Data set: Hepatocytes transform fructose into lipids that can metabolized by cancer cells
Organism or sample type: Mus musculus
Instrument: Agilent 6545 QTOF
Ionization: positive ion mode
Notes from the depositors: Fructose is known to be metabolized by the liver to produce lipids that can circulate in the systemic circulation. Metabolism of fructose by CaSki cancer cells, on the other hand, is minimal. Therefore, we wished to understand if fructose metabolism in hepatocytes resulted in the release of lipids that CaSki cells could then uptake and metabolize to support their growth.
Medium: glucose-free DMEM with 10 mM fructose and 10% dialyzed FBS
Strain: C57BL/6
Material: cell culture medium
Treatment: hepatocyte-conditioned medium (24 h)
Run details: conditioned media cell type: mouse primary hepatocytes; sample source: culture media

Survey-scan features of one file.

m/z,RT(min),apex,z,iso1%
551.6,17.47,1.1e3,-,-
550.6,17.49,1.7e3,-,-
513.4,17.58,1.4e3,1,44
497.4,17.59,6.8e2,1,51
605.3,17.85,1.6e4,1,33
643.3,17.85,7.4e2,-,-
765.6,18.00,7.2e2,-,-
764.6,18.03,1.2e3,-,-
650.6,18.05,1.0e3,1,59
585.4,18.05,8.3e2,1,41
563.5,18.05,7.9e2,1,44
360.4,18.05,7.8e2,-,-
696.5,18.10,9.9e2,1,51
529.5,18.12,7.3e2,-,-
559.5,18.30,2.8e3,1,58
575.5,18.33,6.8e2,-,-
559.5,18.33,3.8e3,1,43
638.7,18.33,2.0e3,1,50
624.6,18.34,4.0e3,1,46
537.5,18.34,3.4e3,1,38
515.4,18.53,7.8e2,-,-
514.4,18.54,1.1e3,-,-
569.5,18.55,1.0e3,1,48
529.5,18.56,8.6e2,1,49
585.4,18.56,6.7e2,-,-
753.6,18.78,2.3e3,-,-
722.5,18.82,1.4e3,-,-
768.6,18.82,7.0e2,-,-
707.5,18.83,6.8e3,-,-
1363.9,18.83,1.4e3,1,82
792.6,18.83,1.1e3,1,64
750.6,18.84,5.5e5,1,53
778.6,18.84,2.1e4,1,50
1347.9,18.84,1.1e4,1,87
721.5,18.84,1.9e3,-,-
770.4,18.84,6.4e2,-,-
764.6,18.85,3.3e5,1,52
663.5,18.85,1.4e5,1,39
685.4,18.85,4.5e4,1,39
680.5,18.85,3.2e4,1,37
